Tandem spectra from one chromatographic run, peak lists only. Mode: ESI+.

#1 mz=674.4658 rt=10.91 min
115.0865|45, 121.0631|29, 126.0648|27, 147.1187|29, 186.0847|23
237.1091|62, 250.1469|58, 251.0954|23, 293.1689|50, 302.1807|29
305.2480|32, 362.7224|28, 545.3751|29, 575.5116|36, 605.4003|100
606.4035|27, 613.3386|22, 659.0209|29, 671.5228|28, 671.6299|30
672.5351|35, 674.4616|88

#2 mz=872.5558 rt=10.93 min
280.1747|7, 298.1848|6, 308.1676|7, 326.1738|19, 344.1859|14
345.1915|6, 354.1798|16, 372.1800|13, 373.1840|12, 390.1903|12
391.1945|8, 461.3070|6, 619.4254|6, 752.5021|11, 753.5148|7
760.4265|12, 791.5660|12, 812.5244|33, 813.5493|14, 814.5577|11
815.5740|7, 872.5473|100

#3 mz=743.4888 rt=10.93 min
149.1301|7, 151.0777|8, 161.0189|7, 184.0731|55, 195.0030|95
237.2321|7, 253.0858|8, 265.2545|10, 289.2000|8, 313.2571|9
549.4815|10, 550.4962|18, 551.5331|7, 563.5308|10, 564.5372|7
571.4628|10, 575.5056|11, 599.5407|7, 685.4728|9, 741.5507|7
741.8945|7, 743.4808|100

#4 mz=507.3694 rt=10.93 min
97.0680|8, 214.1847|8, 236.2004|9, 318.7954|5, 503.8220|8
505.3409|15, 505.4323|10, 507.3655|100

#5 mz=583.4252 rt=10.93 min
133.0643|12, 151.0744|20, 152.0784|8, 161.0595|29, 162.0623|6
179.0715|32, 189.0534|13, 197.0808|13, 207.0647|24, 208.0697|8
225.0758|100, 226.0801|13, 264.1210|10, 281.1379|46, 282.1411|6
299.1465|26, 300.1501|8, 338.1986|6, 411.2757|29, 412.2791|7
441.3190|9, 581.3724|9

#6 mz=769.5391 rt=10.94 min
184.0735|100, 185.0781|14, 198.9749|9, 287.1339|9, 288.1626|11
313.2701|9, 316.2315|9, 334.1665|11, 387.9171|9, 421.2550|29
430.2963|14, 477.3102|12, 493.2821|9, 602.3787|10, 605.4048|11
626.5509|9, 712.4717|10, 765.4668|18, 766.4608|10, 766.5753|17
767.5927|13, 769.5310|55

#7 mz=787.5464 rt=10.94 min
122.0958|18, 184.0741|100, 263.1275|18, 272.1699|19, 282.1489|32
291.1178|19, 291.1572|19, 300.1540|44, 310.1475|20, 318.1689|38
346.1637|51, 347.1624|23, 614.3682|30, 615.3851|19, 674.3817|20
705.5370|22, 727.5124|49, 728.5159|33, 729.5136|22, 783.5867|22
785.5275|18, 785.5792|18

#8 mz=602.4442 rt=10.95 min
133.0654|7, 151.0747|8, 161.0595|23, 179.0698|26, 189.0545|20
197.0815|12, 207.0655|50, 208.0655|6, 225.0760|100, 226.0769|11
299.1505|8, 321.1301|16, 411.2747|15, 433.2563|36, 434.2578|8
488.2998|6, 490.3134|11, 493.2769|18, 545.3810|35, 546.3831|8
600.4208|19, 602.4372|52

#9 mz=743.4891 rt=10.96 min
121.0996|4, 125.0028|11, 149.1290|4, 184.0722|40, 195.0021|97
196.0062|4, 198.9733|5, 220.2179|4, 237.2220|4, 239.2351|8
343.0693|8, 406.3353|5, 416.1921|4, 489.2642|4, 545.3613|4
549.4956|12, 550.4938|8, 575.5026|11, 600.5528|5, 741.4593|7
741.5443|8, 743.4841|100

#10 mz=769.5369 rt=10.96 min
179.1077|10, 184.0733|100, 185.0778|8, 195.0036|10, 198.9713|14
288.1554|11, 317.2197|14, 345.2171|12, 389.2002|14, 421.2520|14
422.2582|14, 430.2985|9, 477.3142|13, 540.3273|11, 605.3989|21
629.4079|10, 709.4930|10, 765.4620|13, 767.3878|9, 767.4846|18
767.5507|9, 769.5349|50

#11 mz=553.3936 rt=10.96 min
105.0762|5, 335.2134|5, 385.2003|4, 550.4897|16, 550.6266|13
551.2973|5, 551.3604|8, 551.6341|10, 553.3889|100

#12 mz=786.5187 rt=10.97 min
184.0735|12, 272.1631|4, 282.1513|6, 300.1610|14, 301.1636|4
318.1724|8, 328.1550|6, 346.1643|30, 347.1687|5, 364.1746|7
531.2939|3, 554.3483|6, 593.4161|3, 614.3660|7, 615.3669|4
666.4666|5, 674.3860|3, 726.4919|15, 727.5026|10, 728.5000|3
783.6096|3, 786.5110|100

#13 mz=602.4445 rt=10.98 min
133.0654|10, 161.0596|14, 179.0697|21, 189.0532|6, 207.0657|40
225.0759|75, 226.0778|7, 281.1386|6, 321.1292|13, 376.1758|8
378.1896|8, 411.2747|13, 433.2566|34, 488.2979|12, 489.3099|6
490.3152|19, 491.3211|6, 493.2749|11, 545.3801|22, 546.3835|7
600.4234|38, 602.4388|100

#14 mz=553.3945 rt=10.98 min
318.8024|4, 550.3851|3, 550.4919|10, 550.6210|11, 551.3676|8
551.6321|10, 553.3917|100

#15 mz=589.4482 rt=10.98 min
111.0441|4, 112.0480|3, 156.0732|6, 186.0872|5, 215.0950|4
250.1803|5, 279.2224|4, 295.1625|4, 331.1678|3, 337.1620|4
463.2996|4, 547.2657|3, 585.4063|3, 586.3893|3, 586.4749|4
587.3894|15, 587.4899|6, 589.4439|100

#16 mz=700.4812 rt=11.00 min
206.1125|4, 228.1382|6, 246.1497|10, 256.1323|3, 261.1162|5
274.1487|8, 275.1439|4, 285.0985|3, 292.1521|7, 302.1396|7
303.1445|4, 320.1476|27, 321.1536|7, 416.2110|6, 528.3316|10
529.3387|4, 588.3504|12, 589.3550|4, 640.4529|21, 641.4605|5
698.5114|5, 700.4752|100

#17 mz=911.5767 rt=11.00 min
146.1170|2, 219.2122|2, 233.1908|2, 283.0142|3, 305.9782|2
311.2583|2, 321.0986|2, 495.2974|3, 531.2308|2, 548.4633|2
602.4364|3, 605.4006|2, 657.3441|9, 658.3519|6, 659.3539|3
749.5225|3, 765.4839|2, 842.4875|2, 907.6202|2, 908.5510|2
909.5456|3, 911.5703|100

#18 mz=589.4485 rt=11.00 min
111.0420|8, 217.1051|5, 250.1724|6, 279.2220|5, 329.1576|4
463.3015|5, 464.3317|8, 546.2166|6, 585.3971|5, 586.3921|22
586.5594|5, 587.3224|4, 587.3889|25, 587.4509|13, 587.5007|7
587.5569|7, 589.4407|100

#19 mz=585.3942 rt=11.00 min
107.0848|7, 109.1015|7, 146.1272|6, 151.0799|6, 154.0598|6
171.0660|7, 186.0900|5, 189.0471|6, 207.0639|18, 225.0754|34
226.0800|10, 250.1765|10, 279.2327|18, 281.1324|9, 311.2530|6
337.1952|8, 411.2734|8, 412.2888|6, 525.0630|7, 569.4192|7
583.3886|8, 585.3875|100

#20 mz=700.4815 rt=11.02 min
165.0561|4, 228.1382|6, 246.1493|5, 256.1341|7, 261.1093|2
274.1433|10, 284.1263|3, 292.1546|9, 302.1380|7, 317.1692|3
320.1488|34, 321.1527|6, 376.2153|3, 416.2046|6, 472.2700|3
528.3295|13, 529.3319|3, 584.3879|3, 588.3498|6, 640.4546|12
641.4560|6, 700.4744|100

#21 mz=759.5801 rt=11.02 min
98.9838|3, 184.0712|9, 254.1484|3, 318.1714|3, 337.1031|2
364.1790|3, 384.2005|4, 420.2319|4, 476.2802|2, 517.3113|5
535.3229|8, 536.3204|7, 618.4794|2, 647.4525|16, 648.4493|7
732.4182|3, 749.8584|3, 755.4744|3, 756.4792|4, 757.5912|4
757.6828|5, 759.5706|100

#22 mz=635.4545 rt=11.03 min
156.1427|7, 234.2298|8, 283.2649|9, 346.2256|7, 369.3105|5
409.1840|14, 410.1808|7, 412.2069|6, 477.3184|5, 505.3165|10
521.3054|13, 522.3077|10, 523.3199|6, 524.3327|7, 633.4473|75
633.7770|6, 635.4488|100

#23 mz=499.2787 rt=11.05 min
95.0844|7, 109.0660|7, 153.0529|12, 165.0487|7, 175.1189|8
181.0505|14, 182.0488|8, 199.0616|26, 255.1259|18, 256.1231|5
270.2855|8, 456.3073|7, 456.3564|7, 496.8383|12, 497.3108|10
497.3560|8, 499.2747|100

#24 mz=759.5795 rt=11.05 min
120.9899|5, 168.0774|5, 184.0742|17, 185.0704|6, 198.9769|6
261.1162|4, 311.3028|5, 337.0988|4, 495.2875|8, 496.2963|6
499.3830|4, 520.3543|7, 535.3253|8, 536.3394|5, 577.5464|4
647.4456|26, 648.4559|11, 649.4481|8, 701.4928|7, 755.4509|4
756.5028|5, 759.5759|100

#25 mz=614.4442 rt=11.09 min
165.0923|4, 202.1658|3, 207.2140|2, 217.1360|6, 279.2250|5
281.2467|3, 336.1389|3, 372.1660|2, 390.1899|6, 391.1881|2
428.2333|2, 447.2472|2, 502.3114|20, 503.3102|8, 611.3346|2
611.4772|2, 612.7993|3, 614.4373|100

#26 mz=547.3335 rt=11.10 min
181.0854|6, 279.2343|8, 318.7916|5, 343.1931|7, 484.8368|6
505.4984|8, 511.3502|20, 513.3473|9, 544.4500|5, 545.3087|5
545.4037|19, 545.4469|9, 547.3297|100

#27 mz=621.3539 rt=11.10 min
79.9209|5, 97.0994|6, 181.0494|7, 209.0812|9, 210.0832|5
211.1021|5, 235.0557|7, 239.0902|9, 253.0731|11, 279.2287|24
311.3016|7, 327.1307|13, 328.1349|7, 340.3499|6, 363.1040|6
447.2683|7, 560.4058|5, 583.3669|8, 590.0864|5, 619.3522|100
619.4202|32, 621.3492|66

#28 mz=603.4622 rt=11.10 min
135.1180|6, 161.0669|6, 165.1230|7, 177.0930|6, 194.1240|5
225.0728|7, 337.2490|9, 360.1629|5, 367.2363|9, 433.2560|8
455.3347|8, 490.3101|9, 516.3701|5, 517.3765|8, 519.3605|5
545.3857|6, 600.3319|5, 600.4249|14, 600.8943|9, 601.2824|7
601.4597|17, 603.4597|100

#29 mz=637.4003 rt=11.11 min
225.2272|6, 248.1755|5, 249.1826|5, 259.1794|13, 266.1469|7
283.2665|6, 329.1473|7, 337.1059|11, 365.1885|6, 376.2092|6
412.1858|9, 529.3583|9, 565.3351|54, 566.3445|11, 567.3392|29
568.3446|12, 609.3915|10, 611.3887|10, 633.4581|6, 634.4372|9
635.4533|8, 637.3948|100

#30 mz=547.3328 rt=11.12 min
151.1414|9, 437.9675|8, 467.8080|9, 503.8199|10, 511.3560|19
512.3660|9, 518.1326|8, 544.4583|8, 545.4103|13, 545.4582|10
547.3267|100

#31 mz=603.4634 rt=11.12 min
78.9072|6, 111.1134|10, 177.0862|5, 207.0692|9, 207.2046|4
208.2112|8, 239.2497|4, 255.0987|5, 600.3632|4, 600.4058|5
600.4680|6, 601.4588|18, 603.4589|100

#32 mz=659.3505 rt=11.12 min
199.1151|5, 225.2224|3, 231.1979|3, 243.1901|4, 294.2780|4
320.2230|6, 345.2279|4, 363.1805|3, 364.1949|3, 389.9295|5
399.1562|39, 400.1569|5, 401.1571|11, 435.1357|9, 436.1394|7
437.1247|11, 623.3673|9, 624.3679|4, 656.3732|3, 656.4361|4
657.3652|5, 659.3473|100

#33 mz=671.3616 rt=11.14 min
237.1931|5, 259.1770|30, 260.1848|4, 282.1367|4, 283.1419|4
399.1571|6, 410.1714|19, 411.1748|6, 412.1675|7, 563.3215|34
564.3263|17, 565.3224|10, 599.2972|36, 600.3027|15, 601.2963|25
602.2972|8, 603.2845|5, 607.3679|9, 644.3486|4, 645.3500|8
669.4666|8, 671.3566|100

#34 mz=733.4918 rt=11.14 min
119.0822|6, 184.0730|7, 205.0803|4, 279.0846|9, 297.0977|5
299.1050|4, 409.1780|4, 449.2103|13, 491.2247|5, 510.2762|5
561.1401|5, 561.3386|34, 562.3398|11, 563.3544|8, 603.3484|6
623.3851|4, 647.4425|5, 673.4677|12, 674.4662|9, 730.5304|8
731.4401|6, 733.4884|100

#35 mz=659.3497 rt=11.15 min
151.1046|10, 185.0408|10, 319.2260|10, 365.1443|7, 384.1308|10
399.1547|42, 400.1584|23, 401.1524|18, 402.1559|6, 435.1342|19
437.1320|15, 438.1342|6, 611.3035|10, 623.3707|13, 625.3674|10
629.3697|6, 643.4553|8, 656.4374|13, 657.3698|12, 657.5419|16
659.3464|100

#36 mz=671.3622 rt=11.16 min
246.1577|10, 259.1775|22, 260.1799|8, 282.1330|8, 399.1534|8
410.1718|25, 411.1695|8, 412.1725|9, 435.1290|6, 557.3029|6
563.3218|53, 564.3296|17, 565.3194|21, 566.3197|7, 599.2979|37
600.2993|17, 601.2980|27, 602.2994|10, 603.3000|7, 643.3510|11
669.4565|11, 671.3563|100

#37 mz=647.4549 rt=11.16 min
197.1069|3, 215.1186|2, 232.1404|1, 251.0937|2, 253.0911|2
279.1578|2, 325.1131|2, 336.2275|2, 337.1093|2, 395.1393|2
405.1887|4, 406.1932|2, 423.1960|9, 424.2058|2, 517.3162|4
518.3155|2, 535.3232|18, 536.3265|7, 644.5270|2, 645.4328|2
645.4913|4, 647.4509|100

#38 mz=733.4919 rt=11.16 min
141.1268|3, 184.0761|10, 207.1004|4, 230.1509|4, 279.0866|5
431.2130|6, 449.2143|9, 491.2310|4, 509.2308|4, 510.2712|4
561.3367|17, 562.3454|16, 563.3366|4, 603.3489|4, 611.5980|4
621.3564|6, 673.4662|18, 674.4712|7, 675.4785|4, 729.5262|3
731.5262|6, 733.4863|100

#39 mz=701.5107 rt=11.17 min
145.1072|5, 230.1478|6, 256.1322|6, 274.1485|6, 302.1382|5
306.2032|6, 321.1653|5, 339.2939|6, 361.2338|5, 376.1718|6
416.2040|5, 459.3226|21, 460.3242|10, 487.3134|5, 488.2961|14
529.3415|5, 589.3815|7, 590.3775|6, 591.3847|6, 699.4791|7
699.5281|5, 701.5051|100

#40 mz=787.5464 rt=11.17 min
122.0994|7, 166.0851|7, 183.9035|7, 184.0736|11, 279.0876|8
300.1527|8, 310.1440|9, 328.1567|7, 346.1638|14, 441.2693|7
514.3089|10, 555.3535|9, 619.4135|9, 705.5834|7, 706.5292|7
727.5172|19, 728.5239|13, 729.5276|7, 783.6320|8, 784.5944|7
785.6201|11, 787.5423|100

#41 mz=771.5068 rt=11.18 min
127.0426|3, 173.0827|3, 184.0331|3, 184.0743|30, 185.0723|4
195.0066|3, 208.0645|3, 219.2085|3, 225.2206|3, 311.2518|5
355.0794|3, 473.3028|3, 495.2934|28, 496.2936|10, 517.2763|15
518.2802|4, 591.5076|3, 767.5421|3, 768.1396|3, 769.1354|3
769.5004|7, 771.5012|100

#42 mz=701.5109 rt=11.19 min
151.0532|7, 214.1556|6, 229.1212|6, 256.1333|12, 274.1435|15
302.1366|16, 320.1500|16, 337.0972|8, 361.2336|5, 364.2747|5
416.2039|8, 459.3219|9, 460.3233|8, 477.2450|10, 528.3253|11
562.5118|6, 589.3851|8, 590.3891|7, 640.4500|7, 699.4592|8
699.5835|7, 701.5018|100

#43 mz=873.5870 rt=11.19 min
280.1637|10, 286.1422|8, 293.2251|9, 314.9723|7, 344.1812|6
373.1803|9, 377.2397|8, 435.2784|10, 507.3025|6, 518.3268|9
521.3214|7, 533.2795|11, 567.2083|6, 593.2603|8, 701.4177|11
791.5795|8, 793.5988|6, 804.5831|6, 813.5635|17, 814.5637|27
871.5889|8, 873.5770|100

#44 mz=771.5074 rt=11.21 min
119.0380|5, 122.0974|8, 184.0735|31, 185.0379|6, 195.0044|13
201.0816|5, 231.2206|4, 238.2223|6, 311.2598|4, 333.2438|4
395.8386|4, 473.2938|5, 495.2900|24, 496.2921|11, 517.2740|13
518.2798|3, 601.4117|5, 662.5010|5, 768.1558|7, 768.5512|5
769.1378|6, 771.5015|100

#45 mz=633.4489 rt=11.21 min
195.1877|6, 289.1840|7, 290.1898|5, 355.1289|6, 367.2029|7
378.2298|5, 379.2226|8, 561.3883|30, 562.3887|7, 605.4368|11
606.4378|5, 630.3985|5, 631.1444|6, 631.3742|9, 631.4427|12
631.4888|10, 633.4438|100

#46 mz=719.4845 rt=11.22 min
184.0702|28, 265.0716|11, 372.2160|15, 373.2242|10, 394.2281|10
412.2344|10, 506.3378|15, 507.3428|9, 524.3500|9, 546.3453|12
549.4861|10, 550.4857|10, 575.5432|9, 607.3432|9, 609.3569|13
636.4935|7, 658.4589|12, 659.4632|16, 716.4586|7, 716.5570|11
716.6076|9, 719.4742|100

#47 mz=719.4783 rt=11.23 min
184.0741|41, 194.9999|11, 247.0639|8, 265.1010|8, 282.0959|9
313.2731|10, 339.2809|8, 375.1181|8, 381.2986|8, 394.2262|11
506.3369|10, 524.3624|11, 548.3186|8, 549.4834|19, 550.4982|11
575.5280|9, 607.3450|34, 658.4645|14, 659.4734|12, 663.4026|8
716.5041|15, 719.4699|100

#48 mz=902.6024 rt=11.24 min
182.1307|9, 303.1186|13, 319.1810|9, 321.1331|18, 331.1241|12
342.1657|12, 349.1274|23, 349.1619|11, 350.1261|14, 367.1360|10
388.1681|9, 405.1917|12, 406.1881|26, 533.3248|9, 730.4514|10
839.5803|15, 842.5718|19, 845.5429|11, 846.5654|10, 899.5938|47
900.5901|55, 902.5959|100

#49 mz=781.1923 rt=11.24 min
146.9810|3, 149.0775|3, 184.0730|17, 224.0653|3, 225.0613|3
267.9993|3, 282.0605|3, 306.1282|3, 355.0645|4, 356.0712|4
359.0251|5, 371.1051|8, 371.1420|3, 372.1005|4, 373.0972|6
430.0892|4, 445.1193|3, 447.1231|5, 470.3341|4, 778.5377|3
779.6041|3, 781.1859|100

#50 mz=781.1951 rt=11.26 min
184.0727|3, 223.0658|2, 224.0653|2, 281.0571|2, 283.0472|3
285.0093|5, 286.0121|3, 299.0610|4, 300.0631|3, 342.0180|3
343.0154|2, 355.0699|6, 356.0703|4, 357.0695|4, 359.0297|2
360.0281|3, 371.1013|4, 372.1019|6, 373.0983|6, 446.1232|3
448.1104|2, 781.1886|100

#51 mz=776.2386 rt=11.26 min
223.0636|40, 225.0431|24, 281.0513|23, 285.0112|37, 297.0844|23
299.0610|43, 341.0188|28, 355.0705|59, 356.0703|24, 357.0696|16
359.0280|24, 371.1010|100, 372.1013|26, 373.0988|20, 374.1025|15
429.0875|20, 430.0887|15, 445.1197|51, 446.1203|19, 447.1164|17
503.1092|18, 776.2275|15

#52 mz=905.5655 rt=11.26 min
285.1167|26, 303.1209|10, 309.1392|21, 313.1118|12, 314.1766|10
326.1687|12, 331.1137|18, 334.1783|10, 349.1283|21, 350.1345|13
351.1460|13, 360.1775|15, 367.1369|12, 370.1666|19, 406.1851|14
767.4807|10, 845.5406|19, 901.5689|13, 901.6293|10, 902.5963|74
903.5995|65, 905.5566|100

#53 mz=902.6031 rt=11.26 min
257.1200|11, 303.1216|27, 331.1224|17, 332.1227|18, 349.1304|40
350.1347|12, 367.1362|29, 405.1956|15, 406.1838|13, 423.1994|12
479.2549|12, 670.4328|11, 730.4535|15, 786.5072|14, 839.5715|16
840.5630|12, 842.5742|22, 845.5364|22, 846.5444|14, 899.5994|39
900.5907|43, 902.5955|100

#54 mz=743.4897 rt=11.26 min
149.0468|24, 167.0570|20, 195.0037|54, 221.0862|23, 239.0926|34
281.0534|47, 282.0539|28, 283.0469|19, 299.0623|100, 300.0616|36
301.0587|35, 344.9779|20, 355.0700|26, 357.0704|17, 359.0272|29
360.0331|18, 415.0363|22, 429.0916|42, 503.1094|47, 504.1092|25
505.1053|41, 743.4839|45

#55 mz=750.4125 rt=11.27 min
185.0766|3, 227.2015|3, 293.1878|4, 466.4135|3, 469.3426|5
693.3510|8, 694.3526|6, 709.3788|100, 709.5909|4, 710.3875|51
711.3807|62, 711.5788|3, 712.3828|28, 713.3789|7, 714.3858|5
747.5117|13, 747.5602|11, 747.6696|7, 748.5045|5, 748.5587|9
748.6586|8, 750.4023|5

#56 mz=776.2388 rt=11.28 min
149.0461|16, 223.0635|34, 267.0007|24, 281.0527|37, 285.0106|36
297.0852|15, 299.0626|51, 300.0642|15, 341.0184|30, 355.0702|100
356.0723|34, 357.0699|18, 359.0309|33, 371.1027|63, 372.1017|23
429.0905|14, 445.1191|28, 446.1239|16, 495.2948|15, 503.1074|15
773.5181|55, 774.5212|35

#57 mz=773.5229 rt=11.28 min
147.0653|9, 184.0744|10, 223.0650|23, 225.0430|14, 267.0002|13
281.0511|27, 285.0103|26, 297.0842|15, 299.0637|32, 341.0190|15
355.0709|57, 356.0730|12, 359.0286|36, 371.1024|72, 372.1028|23
373.0975|10, 429.0865|15, 445.1208|30, 447.1171|10, 495.2939|20
503.1070|19, 773.5203|100

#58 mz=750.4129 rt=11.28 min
184.0722|3, 236.1488|3, 312.2657|2, 406.3357|2, 500.3966|2
578.3698|2, 589.4877|3, 693.3541|6, 694.3501|2, 696.3531|3
709.3813|100, 710.3842|52, 711.3801|49, 712.3826|23, 713.3901|3
746.5903|2, 747.5158|5, 747.5717|3, 747.6478|4, 748.4977|3
748.5754|3, 748.5869|3

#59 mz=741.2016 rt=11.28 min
149.0450|23, 195.0042|34, 221.0856|19, 225.0416|14, 239.0929|23
281.0505|63, 282.0554|15, 283.0550|15, 285.0080|13, 299.0627|100
300.0618|45, 341.0180|24, 344.9731|17, 355.0689|39, 359.0306|29
361.0289|17, 429.0898|54, 431.0851|19, 503.1080|72, 504.1060|41
505.1108|21, 630.4065|14

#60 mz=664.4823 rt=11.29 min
188.1496|8, 259.1716|7, 260.1261|7, 278.1408|22, 279.1465|10
311.2950|7, 334.2023|14, 336.1795|9, 380.2073|9, 436.2732|8
440.2263|8, 441.2383|7, 446.3301|8, 492.3288|11, 550.3649|11
552.3523|19, 553.3519|16, 661.3543|7, 661.4790|16, 662.4927|37
662.9492|7, 664.4788|100

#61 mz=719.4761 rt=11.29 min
179.0733|12, 184.0733|11, 221.0802|22, 249.0790|9, 250.0768|9
265.0699|11, 267.0883|15, 279.1539|10, 280.1475|11, 335.2181|13
391.2860|8, 497.2367|9, 549.4849|17, 550.4938|14, 607.3482|10
659.4819|12, 661.4568|17, 715.5352|13, 717.4578|10, 717.5082|22
717.5650|14, 719.4697|100

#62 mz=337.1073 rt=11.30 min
293.1747|13, 303.2987|8, 320.2846|6, 334.2989|6, 335.1339|6
335.1812|11, 335.2189|11, 335.2569|17, 335.2943|6, 335.3313|18
337.1050|100

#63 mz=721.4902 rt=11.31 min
87.0406|6, 125.0042|6, 163.1534|7, 184.0699|9, 193.0880|8
219.0806|10, 221.0817|8, 222.0858|6, 239.0914|13, 249.0742|22
265.0709|7, 267.0879|27, 279.1631|6, 508.3597|6, 549.3413|6
549.4865|11, 661.4601|22, 663.4202|6, 719.4678|71, 719.5380|7
719.5839|12, 721.4857|100

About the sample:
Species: Cyanobacteria
Acquired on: maXis
Preparation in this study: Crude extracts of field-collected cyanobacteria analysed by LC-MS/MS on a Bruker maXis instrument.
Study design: A crude extract library of field-collected marine cyanobacteria from Panama and the Red Sea, profiled by LC-MS/MS for natural product discovery. Each run is a different field collection, with no designed comparison between groups.
Material: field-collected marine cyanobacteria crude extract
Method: maXis LC-MS/MS
Study: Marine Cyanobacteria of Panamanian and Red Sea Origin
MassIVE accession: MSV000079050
